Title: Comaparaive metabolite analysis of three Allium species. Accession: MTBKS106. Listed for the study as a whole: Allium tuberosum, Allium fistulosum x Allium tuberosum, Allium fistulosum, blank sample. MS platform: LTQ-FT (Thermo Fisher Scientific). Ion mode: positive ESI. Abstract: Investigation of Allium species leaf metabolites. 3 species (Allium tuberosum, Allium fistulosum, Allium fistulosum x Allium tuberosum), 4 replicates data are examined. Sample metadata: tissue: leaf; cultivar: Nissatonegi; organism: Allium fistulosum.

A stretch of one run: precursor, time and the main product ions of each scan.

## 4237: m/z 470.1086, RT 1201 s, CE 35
| m/z | rel. int. |
|---|---|
| 211.0188 | 3 |
| 340.0597 | 6 |
| 380.1036 | 7 |
| 452.0194 | 100 |

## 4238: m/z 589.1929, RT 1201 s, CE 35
| m/z | rel. int. |
|---|---|
| 229.2494 | 5 |
| 291.0788 | 4 |
| 311.1673 | 35 |
| 323.1909 | 44 |
| 325.1429 | 4 |
| 335.2029 | 9 |
| 341.2155 | 3 |
| 347.1088 | 7 |
| 353.0831 | 7 |
| 365.2080 | 6 |
| 377.1854 | 8 |
| 401.2337 | 9 |
| 417.2070 | 6 |
| 419.1245 | 6 |
| 435.1472 | 3 |
| 505.1071 | 11 |
| 523.0934 | 21 |
| 540.5437 | 3 |
| 541.1957 | 28 |
| 559.0512 | 100 |
| 571.1647 | 5 |
| 575.0799 | 5 |

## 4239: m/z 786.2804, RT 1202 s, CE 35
| m/z | rel. int. |
|---|---|
| 311.2260 | 25 |
| 321.3538 | 4 |
| 323.1896 | 17 |
| 325.1900 | 6 |
| 335.1119 | 4 |
| 337.2159 | 4 |
| 347.3806 | 4 |
| 377.1507 | 7 |
| 401.2307 | 10 |
| 446.2488 | 3 |
| 487.2698 | 4 |
| 505.2829 | 6 |
| 523.0614 | 30 |
| 541.1319 | 36 |
| 559.1396 | 100 |
| 588.2708 | 5 |
| 589.0222 | 98 |
| 657.5679 | 8 |
| 750.3306 | 4 |
| 761.5631 | 4 |
| 767.2225 | 4 |
| 768.1221 | 8 |

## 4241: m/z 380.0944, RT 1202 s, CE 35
| m/z | rel. int. |
|---|---|
| 177.1131 | 2 |
| 188.0936 | 6 |
| 234.0148 | 3 |
| 251.0595 | 100 |
| 305.0008 | 9 |
| 311.9488 | 67 |

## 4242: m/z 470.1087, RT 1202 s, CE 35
| m/z | rel. int. |
|---|---|
| 211.1684 | 3 |
| 340.0660 | 5 |
| 380.1489 | 4 |
| 452.0226 | 100 |

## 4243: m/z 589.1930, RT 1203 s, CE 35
| m/z | rel. int. |
|---|---|
| 229.0128 | 3 |
| 279.2090 | 3 |
| 291.2074 | 5 |
| 311.1930 | 36 |
| 321.1642 | 3 |
| 323.2437 | 44 |
| 325.1373 | 4 |
| 335.1709 | 10 |
| 340.9872 | 4 |
| 347.0996 | 6 |
| 353.1651 | 6 |
| 365.1619 | 5 |
| 377.1042 | 9 |
| 401.1663 | 12 |
| 417.0917 | 3 |
| 419.0217 | 7 |
| 505.2303 | 10 |
| 523.1271 | 30 |
| 541.1116 | 22 |
| 559.1675 | 100 |
| 571.0680 | 5 |
| 575.0284 | 4 |

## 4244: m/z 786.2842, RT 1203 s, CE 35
| m/z | rel. int. |
|---|---|
| 279.0537 | 3 |
| 311.0844 | 17 |
| 321.0852 | 3 |
| 323.2485 | 22 |
| 335.1700 | 5 |
| 347.3223 | 4 |
| 353.3205 | 4 |
| 365.1343 | 4 |
| 377.1000 | 5 |
| 401.3429 | 8 |
| 419.1894 | 5 |
| 479.2167 | 3 |
| 487.2281 | 4 |
| 505.2191 | 12 |
| 523.0829 | 16 |
| 541.1703 | 29 |
| 558.5136 | 12 |
| 559.1323 | 92 |
| 588.8569 | 100 |
| 739.5557 | 3 |
| 755.5740 | 7 |
| 770.0135 | 3 |

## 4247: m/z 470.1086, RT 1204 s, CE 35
| m/z | rel. int. |
|---|---|
| 211.0708 | 3 |
| 322.8807 | 2 |
| 340.0874 | 5 |
| 380.2127 | 3 |
| 452.0190 | 100 |

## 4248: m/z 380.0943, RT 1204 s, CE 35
| m/z | rel. int. |
|---|---|
| 177.0140 | 2 |
| 188.0298 | 7 |
| 234.1407 | 3 |
| 251.0156 | 100 |
| 305.0476 | 8 |
| 311.9077 | 94 |
| 361.9382 | 3 |

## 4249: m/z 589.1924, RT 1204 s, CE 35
| m/z | rel. int. |
|---|---|
| 229.1461 | 6 |
| 279.0559 | 5 |
| 291.1376 | 6 |
| 311.2134 | 33 |
| 321.1667 | 4 |
| 323.0563 | 39 |
| 335.2092 | 10 |
| 341.1359 | 4 |
| 347.2104 | 7 |
| 353.1042 | 4 |
| 365.1958 | 6 |
| 377.0216 | 6 |
| 401.2663 | 10 |
| 416.9682 | 8 |
| 419.1089 | 5 |
| 505.2028 | 8 |
| 523.1835 | 20 |
| 541.0819 | 25 |
| 558.4554 | 14 |
| 559.1684 | 100 |
| 571.0652 | 4 |
| 575.0637 | 10 |

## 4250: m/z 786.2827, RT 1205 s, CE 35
| m/z | rel. int. |
|---|---|
| 279.0741 | 4 |
| 311.2124 | 20 |
| 321.2850 | 4 |
| 323.1803 | 18 |
| 325.2747 | 3 |
| 347.1302 | 5 |
| 365.2898 | 5 |
| 377.1440 | 5 |
| 383.1957 | 3 |
| 401.1049 | 8 |
| 419.1080 | 4 |
| 487.0201 | 5 |
| 505.3840 | 7 |
| 523.0646 | 36 |
| 541.0391 | 19 |
| 559.1120 | 100 |
| 588.9404 | 81 |
| 723.4915 | 4 |
| 735.9250 | 4 |
| 766.9819 | 5 |
| 768.4322 | 4 |
| 769.2234 | 3 |

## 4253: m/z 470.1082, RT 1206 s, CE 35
| m/z | rel. int. |
|---|---|
| 323.0212 | 2 |
| 340.0286 | 6 |
| 380.0909 | 3 |
| 451.9880 | 100 |

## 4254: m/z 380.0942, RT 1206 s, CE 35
| m/z | rel. int. |
|---|---|
| 177.0876 | 3 |
| 188.0983 | 4 |
| 234.0798 | 2 |
| 251.0500 | 91 |
| 305.0967 | 7 |
| 312.0136 | 100 |

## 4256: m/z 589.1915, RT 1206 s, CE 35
| m/z | rel. int. |
|---|---|
| 229.2095 | 7 |
| 279.2137 | 7 |
| 311.0475 | 26 |
| 323.1553 | 36 |
| 325.3330 | 6 |
| 335.1796 | 10 |
| 341.1484 | 7 |
| 347.1467 | 11 |
| 353.0459 | 13 |
| 377.0677 | 7 |
| 401.0414 | 16 |
| 419.1954 | 8 |
| 434.9609 | 7 |
| 442.0581 | 5 |
| 505.0331 | 15 |
| 523.1562 | 20 |
| 541.1624 | 22 |
| 542.9468 | 9 |
| 559.0828 | 100 |
| 571.1111 | 17 |
| 574.0193 | 6 |
| 575.0671 | 33 |

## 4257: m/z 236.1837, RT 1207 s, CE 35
| m/z | rel. int. |
|---|---|
| 151.1596 | 8 |
| 166.1221 | 100 |
| 221.2135 | 3 |

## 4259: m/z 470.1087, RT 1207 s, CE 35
| m/z | rel. int. |
|---|---|
| 211.0547 | 2 |
| 322.8941 | 2 |
| 340.0240 | 5 |
| 380.1328 | 2 |
| 451.9391 | 100 |

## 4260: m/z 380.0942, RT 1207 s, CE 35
| m/z | rel. int. |
|---|---|
| 188.0715 | 4 |
| 234.0023 | 2 |
| 251.0400 | 74 |
| 305.0534 | 6 |
| 311.9104 | 100 |

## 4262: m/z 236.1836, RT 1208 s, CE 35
| m/z | rel. int. |
|---|---|
| 86.0948 | 67 |
| 87.0850 | 39 |
| 151.1140 | 8 |
| 166.1700 | 100 |
| 221.1488 | 3 |

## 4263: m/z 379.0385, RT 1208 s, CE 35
| m/z | rel. int. |
|---|---|
| 309.9926 | 35 |
| 311.0049 | 100 |

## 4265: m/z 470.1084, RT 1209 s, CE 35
| m/z | rel. int. |
|---|---|
| 211.0841 | 3 |
| 322.8791 | 3 |
| 340.0976 | 6 |
| 452.0012 | 100 |

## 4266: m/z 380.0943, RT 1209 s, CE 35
| m/z | rel. int. |
|---|---|
| 187.9857 | 4 |
| 251.0427 | 67 |
| 305.1086 | 6 |
| 311.9146 | 100 |

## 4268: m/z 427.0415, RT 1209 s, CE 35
| m/z | rel. int. |
|---|---|
| 253.0524 | 4 |
| 265.1172 | 9 |
| 278.1300 | 17 |
| 307.1528 | 3 |
| 322.1180 | 3 |
| 337.9929 | 3 |
| 351.1654 | 4 |
| 354.0591 | 4 |
| 363.0122 | 5 |
| 380.9669 | 5 |
| 382.4621 | 7 |
| 383.1437 | 4 |
| 384.2362 | 3 |
| 391.3843 | 5 |
| 395.1474 | 6 |
| 396.1102 | 6 |
| 396.9812 | 5 |
| 408.1023 | 5 |
| 409.0535 | 8 |
| 410.9331 | 100 |
| 411.9118 | 11 |
| 417.9150 | 8 |

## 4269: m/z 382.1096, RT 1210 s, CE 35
| m/z | rel. int. |
|---|---|
| 130.0869 | 5 |
| 177.1337 | 4 |
| 235.9785 | 11 |
| 252.9985 | 100 |
| 307.1113 | 10 |
| 314.0505 | 8 |
| 364.0609 | 2 |

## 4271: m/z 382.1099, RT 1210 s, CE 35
| m/z | rel. int. |
|---|---|
| 130.1213 | 5 |
| 177.0752 | 5 |
| 236.0617 | 8 |
| 253.0583 | 100 |
| 307.1477 | 8 |
| 314.0017 | 5 |

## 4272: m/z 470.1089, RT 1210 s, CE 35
| m/z | rel. int. |
|---|---|
| 211.1033 | 3 |
| 322.9151 | 3 |
| 340.0940 | 6 |
| 380.2490 | 2 |
| 452.0049 | 100 |

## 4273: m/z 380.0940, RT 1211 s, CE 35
| m/z | rel. int. |
|---|---|
| 188.0038 | 3 |
| 251.0314 | 55 |
| 305.1348 | 5 |
| 311.9832 | 100 |

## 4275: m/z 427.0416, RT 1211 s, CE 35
| m/z | rel. int. |
|---|---|
| 253.2794 | 4 |
| 263.9704 | 4 |
| 265.2308 | 8 |
| 278.1596 | 26 |
| 307.0847 | 12 |
| 311.1978 | 4 |
| 328.0078 | 4 |
| 362.8219 | 5 |
| 366.2613 | 5 |
| 367.0831 | 6 |
| 381.0615 | 10 |
| 382.2286 | 6 |
| 385.8479 | 7 |
| 390.7476 | 6 |
| 394.2683 | 6 |
| 395.1213 | 13 |
| 396.3691 | 11 |
| 409.1689 | 22 |
| 410.2773 | 6 |
| 411.0010 | 100 |
| 412.0117 | 31 |
| 417.9140 | 4 |

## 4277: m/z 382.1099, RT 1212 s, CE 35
| m/z | rel. int. |
|---|---|
| 130.0627 | 5 |
| 177.1121 | 4 |
| 235.8827 | 10 |
| 253.0371 | 100 |
| 306.9874 | 11 |
| 314.0202 | 3 |
| 364.0167 | 2 |

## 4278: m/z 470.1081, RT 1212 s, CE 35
| m/z | rel. int. |
|---|---|
| 211.0923 | 3 |
| 322.8327 | 2 |
| 340.0416 | 6 |
| 451.9900 | 100 |

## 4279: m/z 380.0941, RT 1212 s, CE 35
| m/z | rel. int. |
|---|---|
| 188.0666 | 3 |
| 251.1545 | 51 |
| 305.0386 | 5 |
| 311.9355 | 100 |

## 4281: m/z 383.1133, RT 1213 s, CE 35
| m/z | rel. int. |
|---|---|
| 130.0354 | 8 |
| 131.0918 | 3 |
| 177.0187 | 5 |
| 178.0413 | 3 |
| 235.9068 | 9 |
| 236.9046 | 10 |
| 253.0794 | 93 |
| 254.0576 | 100 |
| 306.9825 | 5 |
| 308.1001 | 13 |
| 315.0538 | 3 |
| 365.1412 | 4 |

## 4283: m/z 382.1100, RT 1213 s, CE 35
| m/z | rel. int. |
|---|---|
| 130.0657 | 7 |
| 177.1447 | 4 |
| 236.0032 | 10 |
| 253.0240 | 100 |
| 307.0239 | 10 |
| 314.0520 | 2 |
| 364.1545 | 2 |

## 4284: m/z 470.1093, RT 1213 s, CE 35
| m/z | rel. int. |
|---|---|
| 211.0517 | 3 |
| 323.0312 | 3 |
| 340.0122 | 7 |
| 451.9608 | 100 |

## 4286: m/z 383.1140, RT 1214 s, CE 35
| m/z | rel. int. |
|---|---|
| 130.0810 | 7 |
| 177.1296 | 4 |
| 178.1649 | 4 |
| 235.9660 | 9 |
| 237.0327 | 9 |
| 252.9979 | 58 |
| 254.0268 | 100 |
| 290.0483 | 2 |
| 307.0728 | 5 |
| 308.1653 | 13 |
| 315.0760 | 2 |
| 365.0523 | 4 |

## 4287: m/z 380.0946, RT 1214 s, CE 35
| m/z | rel. int. |
|---|---|
| 188.0662 | 3 |
| 251.0707 | 52 |
| 304.9855 | 4 |
| 311.9601 | 100 |

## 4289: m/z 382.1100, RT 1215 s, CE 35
| m/z | rel. int. |
|---|---|
| 130.1244 | 5 |
| 177.1583 | 4 |
| 235.9078 | 10 |
| 253.0294 | 100 |
| 307.0019 | 10 |
| 313.9985 | 2 |
| 364.0844 | 2 |

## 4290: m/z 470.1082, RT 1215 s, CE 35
| m/z | rel. int. |
|---|---|
| 211.0938 | 3 |
| 339.9962 | 5 |
| 451.9742 | 100 |

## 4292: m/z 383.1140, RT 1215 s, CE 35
| m/z | rel. int. |
|---|---|
| 130.1472 | 6 |
| 177.1077 | 3 |
| 178.1190 | 3 |
| 235.9411 | 8 |
| 237.0449 | 10 |
| 253.0419 | 69 |
| 254.0269 | 100 |
| 307.2108 | 6 |
| 308.1857 | 10 |
| 315.0544 | 3 |
| 365.0325 | 3 |

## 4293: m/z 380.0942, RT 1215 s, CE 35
| m/z | rel. int. |
|---|---|
| 188.1438 | 3 |
| 251.0797 | 44 |
| 305.1232 | 4 |
| 311.9227 | 100 |

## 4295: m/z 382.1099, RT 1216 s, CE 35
| m/z | rel. int. |
|---|---|
| 130.0702 | 6 |
| 177.1355 | 4 |
| 235.8731 | 13 |
| 253.0202 | 100 |
| 307.0049 | 11 |
| 313.9428 | 3 |
| 364.0722 | 2 |

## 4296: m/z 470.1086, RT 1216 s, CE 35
| m/z | rel. int. |
|---|---|
| 211.0418 | 3 |
| 323.0138 | 3 |
| 340.0679 | 7 |
| 452.0257 | 100 |

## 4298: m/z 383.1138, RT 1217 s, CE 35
| m/z | rel. int. |
|---|---|
| 130.1544 | 5 |
| 177.1413 | 4 |
| 178.1345 | 3 |
| 235.9367 | 8 |
| 236.9553 | 11 |
| 253.1073 | 64 |
| 254.0635 | 100 |
| 307.2524 | 5 |
| 308.0378 | 13 |
| 315.0832 | 5 |
| 365.0410 | 4 |

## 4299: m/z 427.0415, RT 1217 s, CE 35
| m/z | rel. int. |
|---|---|
| 203.8939 | 3 |
| 265.0202 | 4 |
| 278.0099 | 14 |
| 279.1519 | 3 |
| 311.2382 | 3 |
| 346.0529 | 13 |
| 354.3379 | 2 |
| 380.0478 | 4 |
| 380.9481 | 3 |
| 381.7400 | 3 |
| 383.2019 | 5 |
| 393.9380 | 5 |
| 395.1112 | 6 |
| 395.8839 | 3 |
| 403.7571 | 2 |
| 409.0695 | 3 |
| 410.9063 | 100 |
| 412.0067 | 16 |

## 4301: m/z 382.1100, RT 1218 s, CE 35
| m/z | rel. int. |
|---|---|
| 130.1545 | 5 |
| 177.1390 | 5 |
| 235.9484 | 10 |
| 253.0338 | 100 |
| 307.0757 | 9 |
| 313.9433 | 6 |
| 364.1309 | 2 |

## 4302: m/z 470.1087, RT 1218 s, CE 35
| m/z | rel. int. |
|---|---|
| 211.0476 | 4 |
| 323.0701 | 2 |
| 340.0262 | 7 |
| 452.0089 | 100 |

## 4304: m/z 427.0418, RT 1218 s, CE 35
| m/z | rel. int. |
|---|---|
| 265.2462 | 2 |
| 278.1906 | 15 |
| 310.0914 | 5 |
| 311.1075 | 7 |
| 346.1998 | 9 |
| 350.9762 | 2 |
| 382.8460 | 3 |
| 386.0349 | 3 |
| 394.0826 | 3 |
| 395.0078 | 6 |
| 396.1906 | 4 |
| 397.1818 | 2 |
| 408.2109 | 7 |
| 409.1559 | 8 |
| 410.9397 | 100 |
| 411.9253 | 24 |
| 418.2607 | 2 |
| 422.7327 | 2 |

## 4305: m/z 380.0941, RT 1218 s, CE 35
| m/z | rel. int. |
|---|---|
| 188.1240 | 2 |
| 251.0906 | 43 |
| 304.9991 | 3 |
| 311.9726 | 100 |

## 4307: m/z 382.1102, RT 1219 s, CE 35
| m/z | rel. int. |
|---|---|
| 130.0553 | 6 |
| 177.1626 | 4 |
| 235.9083 | 11 |
| 253.0007 | 100 |
| 307.0926 | 10 |
| 314.0299 | 9 |
| 364.0698 | 3 |

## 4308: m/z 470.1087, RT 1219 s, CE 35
| m/z | rel. int. |
|---|---|
| 211.0720 | 4 |
| 322.8508 | 3 |
| 340.0779 | 6 |
| 452.0247 | 100 |

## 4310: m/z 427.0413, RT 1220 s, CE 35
| m/z | rel. int. |
|---|---|
| 265.2219 | 3 |
| 278.0712 | 15 |
| 279.0882 | 2 |
| 310.2573 | 2 |
| 311.2158 | 6 |
| 346.1306 | 11 |
| 353.9926 | 2 |
| 365.8375 | 3 |
| 380.2719 | 2 |
| 381.0058 | 3 |
| 382.9378 | 5 |
| 395.1761 | 2 |
| 396.1062 | 2 |
| 399.0446 | 2 |
| 400.1318 | 2 |
| 408.3541 | 3 |
| 409.1108 | 3 |
| 410.9302 | 100 |
| 411.8811 | 10 |
| 417.1039 | 2 |
| 417.9231 | 3 |

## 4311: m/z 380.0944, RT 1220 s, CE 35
| m/z | rel. int. |
|---|---|
| 251.0513 | 30 |
| 305.1194 | 3 |
| 311.9597 | 100 |

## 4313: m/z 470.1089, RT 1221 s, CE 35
| m/z | rel. int. |
|---|---|
| 211.0223 | 3 |
| 340.0389 | 6 |
| 451.9767 | 100 |

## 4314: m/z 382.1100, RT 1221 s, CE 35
| m/z | rel. int. |
|---|---|
| 130.1000 | 5 |
| 177.1348 | 4 |
| 235.9187 | 10 |
| 253.0217 | 100 |
| 307.1158 | 8 |
| 313.9638 | 13 |
| 364.1253 | 2 |

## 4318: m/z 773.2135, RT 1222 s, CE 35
| m/z | rel. int. |
|---|---|
| 287.1016 | 100 |
| 329.0653 | 3 |
| 431.0641 | 5 |
| 449.1243 | 20 |
| 610.5037 | 6 |
| 611.1703 | 23 |

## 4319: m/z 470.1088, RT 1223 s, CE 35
| m/z | rel. int. |
|---|---|
| 211.0493 | 3 |
| 322.8470 | 2 |
| 340.0811 | 7 |
| 452.0085 | 100 |

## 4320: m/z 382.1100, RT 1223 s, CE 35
| m/z | rel. int. |
|---|---|
| 130.1553 | 6 |
| 177.0108 | 5 |
| 236.0104 | 11 |
| 253.0262 | 100 |
| 307.0308 | 9 |
| 313.9643 | 19 |
| 364.1217 | 3 |

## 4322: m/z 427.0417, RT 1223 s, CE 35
| m/z | rel. int. |
|---|---|
| 253.1309 | 3 |
| 278.0363 | 15 |
| 311.2222 | 4 |
| 352.9348 | 2 |
| 359.8184 | 3 |
| 383.0703 | 2 |
| 385.8186 | 2 |
| 394.9268 | 5 |
| 395.7442 | 3 |
| 396.7765 | 4 |
| 408.2557 | 3 |
| 409.0173 | 6 |
| 410.9463 | 100 |
| 412.0230 | 20 |

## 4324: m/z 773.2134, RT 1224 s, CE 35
| m/z | rel. int. |
|---|---|
| 287.0419 | 100 |
| 329.1864 | 7 |
| 431.0329 | 4 |
| 449.0787 | 22 |
| 592.7744 | 3 |
| 611.0102 | 24 |

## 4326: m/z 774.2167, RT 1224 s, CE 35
| m/z | rel. int. |
|---|---|
| 241.0977 | 2 |
| 287.1187 | 100 |
| 288.0862 | 54 |
| 329.0197 | 9 |
| 330.2406 | 3 |
| 352.9982 | 3 |
| 413.0674 | 4 |
| 431.2540 | 5 |
| 432.0449 | 5 |
| 449.0974 | 30 |
| 450.2541 | 12 |
| 474.0466 | 3 |
| 539.7455 | 2 |
| 593.3192 | 3 |
| 601.4058 | 2 |
| 611.0590 | 26 |
| 612.2084 | 34 |
| 756.1188 | 4 |
| 759.5447 | 3 |

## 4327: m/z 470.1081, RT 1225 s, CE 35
| m/z | rel. int. |
|---|---|
| 211.0442 | 3 |
| 323.0166 | 2 |
| 340.0185 | 5 |
| 452.0058 | 100 |

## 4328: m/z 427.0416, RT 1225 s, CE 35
| m/z | rel. int. |
|---|---|
| 253.0814 | 5 |
| 265.2988 | 2 |
| 278.2923 | 8 |
| 279.1791 | 4 |
| 345.9050 | 3 |
| 351.0809 | 2 |
| 354.0486 | 5 |
| 381.1067 | 4 |
| 383.1317 | 3 |
| 395.0432 | 4 |
| 396.9951 | 2 |
| 408.2072 | 2 |
| 409.1874 | 6 |
| 410.9851 | 100 |
| 412.0852 | 19 |

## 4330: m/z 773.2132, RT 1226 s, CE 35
| m/z | rel. int. |
|---|---|
| 287.1710 | 100 |
| 324.8118 | 3 |
| 328.9703 | 6 |
| 353.2023 | 3 |
| 431.0837 | 6 |
| 449.1593 | 25 |
| 593.0618 | 2 |
| 610.9749 | 33 |

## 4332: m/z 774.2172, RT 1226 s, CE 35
| m/z | rel. int. |
|---|---|
| 287.0641 | 100 |
| 288.0349 | 57 |
| 289.8207 | 4 |
| 299.0430 | 6 |
| 329.0936 | 7 |
| 412.6724 | 2 |
| 431.1429 | 15 |
| 432.2548 | 15 |
| 449.1263 | 18 |
| 450.1181 | 20 |
| 476.7798 | 3 |
| 491.9550 | 6 |
| 501.5467 | 3 |
| 528.0601 | 4 |
| 531.3661 | 3 |
| 539.1915 | 3 |
| 579.0726 | 3 |
| 610.9173 | 9 |
| 612.0222 | 49 |
| 711.3679 | 3 |
| 713.0992 | 4 |
| 756.5955 | 5 |
